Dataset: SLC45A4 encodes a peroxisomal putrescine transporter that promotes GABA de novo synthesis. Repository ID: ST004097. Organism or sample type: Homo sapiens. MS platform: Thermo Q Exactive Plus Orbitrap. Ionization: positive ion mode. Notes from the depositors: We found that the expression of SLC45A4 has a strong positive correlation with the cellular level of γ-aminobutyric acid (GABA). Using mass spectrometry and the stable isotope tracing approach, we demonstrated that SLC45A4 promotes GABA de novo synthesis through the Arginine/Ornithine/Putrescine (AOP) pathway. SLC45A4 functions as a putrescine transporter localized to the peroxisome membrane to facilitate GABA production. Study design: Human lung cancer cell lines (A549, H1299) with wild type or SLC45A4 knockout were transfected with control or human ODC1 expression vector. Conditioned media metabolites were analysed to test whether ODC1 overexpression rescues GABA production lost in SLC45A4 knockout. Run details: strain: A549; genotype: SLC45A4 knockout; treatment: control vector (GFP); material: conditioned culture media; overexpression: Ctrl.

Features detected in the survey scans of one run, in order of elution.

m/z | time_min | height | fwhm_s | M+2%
158.056 | 3.41 | 7.1e4 | 24 | -
344.207 | 3.41 | 4.9e4 | 12 | -
223.046 | 3.42 | 4.8e4 | 22 | -
722.017 | 3.42 | 4.0e4 | 14 | -
179.056 | 3.42 | 3.8e4 | 12 | -
158.097 | 3.42 | 3.7e4 | 83 | -
139.061 | 3.44 | 1.6e5 | 25 | -
152.057 | 3.44 | 1.4e5 | 6 | -
167.107 | 3.44 | 3.8e4 | 11 | -
203.068 | 3.45 | 1.9e5 | 10 | -
156.040 | 3.45 | 1.3e5 | 27 | -
221.078 | 3.45 | 1.3e5 | 9 | -
113.035 | 3.45 | 6.3e4 | 24 | -
185.129 | 3.45 | 3.9e4 | 21 | -
211.984 | 3.45 | 3.8e4 | 13 | -
183.051 | 3.45 | 1.1e5 | 11 | -
297.217 | 3.45 | 1.0e5 | 14 | -
188.128 | 3.45 | 8.3e4 | 8 | -
140.045 | 3.45 | 7.7e4 | 15 | -
419.315 | 3.45 | 6.6e4 | 118 | -
95.024 | 3.45 | 4.0e4 | 133 | -
170.118 | 3.46 | 1.5e5 | 13 | -
256.263 | 3.46 | 5.1e4 | 68 | -
235.118 | 3.46 | 4.7e4 | 35 | -
130.061 | 3.46 | 4.3e4 | 54 | -
284.295 | 3.46 | 4.3e4 | 26 | -
172.097 | 3.46 | 4.2e4 | 59 | -
274.201 | 3.47 | 1.0e5 | 10 | -
718.022 | 3.47 | 8.6e4 | 12 | -
146.081 | 3.47 | 3.7e4 | 17 | -
214.943 | 3.48 | 6.6e4 | 15 | -
243.064 | 3.48 | 5.0e4 | 18 | -
153.091 | 3.48 | 3.8e4 | 21 | -
179.118 | 3.48 | 3.7e4 | 90 | -
82.946 | 3.48 | 7.4e4 | 23 | -
157.076 | 3.48 | 5.2e4 | 8 | -
155.076 | 3.48 | 4.3e4 | 9 | -
197.961 | 3.48 | 3.9e4 | 14 | -
130.065 | 3.48 | 3.8e4 | 3 | -
234.170 | 3.49 | 4.3e4 | 66 | -
392.264 | 3.50 | 3.8e4 | 14 | -
216.940 | 3.50 | 4.6e4 | 12 | -
243.083 | 3.53 | 4.3e4 | 48 | -
88.040 | 3.53 | 3.9e4 | 52 | -
173.916 | 3.53 | 3.8e4 | 10 | -
304.285 | 3.54 | 3.8e4 | 58 | -
201.073 | 3.56 | 1.3e5 | 36 | -
207.018 | 3.57 | 4.4e4 | 47 | -
103.062 | 3.57 | 3.9e4 | 9 | -
275.110 | 3.62 | 5.2e4 | 47 | -
135.114 | 3.65 | 4.0e4 | 5 | -
268.175 | 3.68 | 3.7e4 | 36 | -
141.983 | 3.70 | 6.8e4 | 40 | -
589.961 | 3.71 | 4.9e4 | 13 | -
103.055 | 3.71 | 1.2e5 | 13 | -
138.055 | 3.72 | 1.0e5 | 15 | -
202.994 | 3.73 | 1.5e5 | 38 | -
555.890 | 3.73 | 1.1e5 | 19 | -
550.915 | 3.73 | 9.6e4 | 15 | -
577.913 | 3.73 | 6.6e4 | 12 | -
204.994 | 3.73 | 5.7e4 | 34 | -
495.868 | 3.73 | 5.0e4 | 19 | -
596.937 | 3.73 | 4.5e4 | 3 | -
200.005 | 3.74 | 1.8e5 | 37 | -
232.154 | 3.74 | 4.0e4 | 14 | -
214.988 | 3.74 | 2.0e5 | 34 | -
139.988 | 3.76 | 1.4e5 | 40 | -
620.885 | 3.77 | 5.0e4 | 14 | -
615.941 | 3.78 | 1.2e5 | 16 | -
181.015 | 3.78 | 5.2e4 | 40 | -
146.980 | 3.79 | 5.5e4 | 142 | -
403.101 | 3.79 | 3.8e4 | 14 | -
567.942 | 3.81 | 8.4e4 | 7 | -
577.872 | 3.81 | 5.6e4 | 18 | -
183.062 | 3.81 | 4.4e4 | 30 | -
392.288 | 3.81 | 4.0e4 | 17 | -
213.160 | 3.81 | 3.8e4 | 60 | -
265.177 | 3.81 | 7.9e4 | 154 | -
586.964 | 3.81 | 4.6e4 | 14 | -
267.144 | 3.81 | 3.7e4 | 3 | -
617.887 | 3.82 | 4.8e4 | 12 | -
184.046 | 3.82 | 4.3e4 | 33 | -
612.942 | 3.83 | 1.1e5 | 8 | -
539.883 | 3.83 | 9.7e4 | 12 | -
580.910 | 3.83 | 8.2e4 | 8 | -
478.860 | 3.83 | 7.4e4 | 16 | -
573.911 | 3.83 | 6.6e4 | 20 | -
512.895 | 3.83 | 5.2e4 | 19 | -
574.913 | 3.83 | 4.3e4 | 7 | -
657.944 | 3.83 | 4.0e4 | 10 | -
256.014 | 3.83 | 7.8e4 | 36 | -
134.118 | 3.83 | 4.2e4 | 13 | -
227.991 | 3.83 | 3.8e4 | 11 | -
222.005 | 3.85 | 1.6e5 | 25 | -
184.057 | 3.85 | 4.3e4 | 21 | -
574.938 | 3.85 | 4.0e4 | 7 | -
140.068 | 3.86 | 4.8e4 | 27 | -
323.197 | 3.86 | 4.3e4 | 14 | -
672.409 | 3.86 | 4.1e4 | 6 | -
301.056 | 3.86 | 4.3e4 | 33 | -
496.304 | 3.87 | 3.7e4 | 19 | -
163.100 | 3.88 | 4.4e4 | 14 | -
174.082 | 3.88 | 4.1e4 | 30 | -
146.019 | 3.88 | 4.1e4 | 20 | -
200.034 | 3.89 | 9.8e4 | 27 | -
240.180 | 3.89 | 3.9e4 | 22 | -
202.001 | 3.90 | 6.2e4 | 35 | -
157.974 | 3.92 | 1.2e5 | 35 | -
185.021 | 3.92 | 5.9e4 | 36 | -
180.978 | 3.92 | 5.8e4 | 25 | -
239.978 | 3.92 | 5.3e4 | 25 | -
240.028 | 3.93 | 7.5e4 | 35 | -
159.970 | 3.93 | 4.9e4 | 32 | -
400.254 | 3.93 | 4.4e4 | 19 | -
203.995 | 3.93 | 5.4e4 | 35 | -
174.113 | 3.93 | 3.9e4 | 61 | -
242.053 | 3.93 | 3.7e4 | 16 | -
289.293 | 3.94 | 4.0e4 | 121 | -
176.997 | 3.94 | 7.3e4 | 38 | -
115.062 | 3.96 | 1.5e5 | 7 | -
176.066 | 3.96 | 4.1e4 | 13 | -
302.196 | 3.97 | 6.4e4 | 10 | -
258.030 | 3.99 | 5.3e4 | 24 | -
438.379 | 4.00 | 5.5e4 | 233 | -
133.099 | 4.01 | 7.7e4 | 10 | -
335.181 | 4.01 | 6.1e4 | 10 | -
134.109 | 4.01 | 4.0e4 | 9 | -
593.938 | 4.01 | 3.8e4 | 4 | -
401.207 | 4.02 | 1.3e5 | 10 | -
89.048 | 4.03 | 9.3e4 | 8 | -
378.129 | 4.03 | 4.9e4 | 13 | -
358.162 | 4.03 | 4.2e4 | 13 | -
94.066 | 4.03 | 4.0e4 | 10 | -
363.118 | 4.04 | 5.6e4 | 15 | -
163.983 | 4.04 | 4.6e4 | 59 | -
482.405 | 4.04 | 4.0e4 | 79 | -
415.278 | 4.04 | 3.9e4 | 2 | -
120.104 | 4.05 | 4.6e4 | 5 | -
448.265 | 4.05 | 4.0e4 | 2 | -
492.317 | 4.08 | 1.2e5 | 10 | -
121.125 | 4.09 | 5.7e4 | 7 | -
242.100 | 4.09 | 5.5e4 | 60 | -
324.275 | 4.09 | 4.0e4 | 12 | -
183.160 | 4.09 | 3.8e4 | 2 | -
172.133 | 4.12 | 3.7e4 | 11 | -
420.270 | 4.13 | 7.0e4 | 6 | -
322.186 | 4.15 | 4.5e4 | 11 | -
191.091 | 4.16 | 3.8e4 | 4 | -
406.280 | 4.16 | 1.5e5 | 37 | -
117.139 | 4.16 | 6.3e4 | 9 | -
672.409 | 4.16 | 3.9e4 | 4 | -
195.186 | 4.16 | 3.8e4 | 25 | -
496.304 | 4.17 | 4.3e4 | 11 | -
250.165 | 4.17 | 4.5e4 | 6 | -
258.030 | 4.22 | 3.9e4 | 8 | -
225.196 | 4.22 | 3.8e4 | 8 | -
172.058 | 4.23 | 9.1e4 | 26 | -
595.912 | 4.23 | 8.3e4 | 10 | -
565.892 | 4.23 | 7.0e4 | 18 | -
264.253 | 4.23 | 4.7e4 | 38 | -
151.123 | 4.23 | 4.0e4 | 2 | -
584.859 | 4.23 | 3.9e4 | 7 | -
282.118 | 4.23 | 3.9e4 | 70 | -
567.941 | 4.23 | 3.7e4 | 2 | -
231.084 | 4.23 | 1.1e5 | 61 | -
612.943 | 4.23 | 9.9e4 | 17 | -
521.867 | 4.23 | 7.7e4 | 10 | -
262.113 | 4.23 | 6.4e4 | 24 | -
100.051 | 4.23 | 5.9e4 | 21 | -
446.260 | 4.23 | 4.6e4 | 20 | -
606.871 | 4.23 | 4.5e4 | 15 | -
524.863 | 4.23 | 4.3e4 | 8 | -
369.223 | 4.23 | 4.1e4 | 49 | -
657.944 | 4.24 | 5.2e4 | 12 | -
115.095 | 4.24 | 4.5e4 | 10 | -
562.895 | 4.24 | 6.2e4 | 11 | -
317.209 | 4.24 | 4.7e4 | 28 | -
182.139 | 4.24 | 4.6e4 | 134 | -
147.118 | 4.24 | 4.2e4 | 4 | -
158.096 | 4.24 | 4.1e4 | 18 | -
562.845 | 4.24 | 4.0e4 | 3 | -
148.114 | 4.25 | 1.4e5 | 7 | -
402.234 | 4.25 | 6.8e4 | 25 | -
200.128 | 4.25 | 1.0e5 | 86 | -
385.210 | 4.25 | 9.9e4 | 28 | -
581.897 | 4.25 | 8.3e4 | 19 | -
188.092 | 4.25 | 4.0e4 | 34 | -
222.113 | 4.25 | 3.9e4 | 60 | -
126.091 | 4.25 | 3.9e4 | 6 | -
183.113 | 4.25 | 3.8e4 | 7 | -
126.066 | 4.26 | 5.3e4 | 71 | -
200.237 | 4.26 | 4.3e4 | 44 | -
87.056 | 4.26 | 3.8e4 | 3 | -
574.942 | 4.27 | 6.6e4 | 14 | -
120.056 | 4.27 | 4.8e4 | 201 | -
195.149 | 4.27 | 4.3e4 | 6 | -
559.920 | 4.27 | 4.1e4 | 12 | -
430.265 | 4.27 | 3.8e4 | 6 | -
128.954 | 4.27 | 7.8e4 | 27 | -
366.139 | 4.28 | 1.3e5 | 21 | -
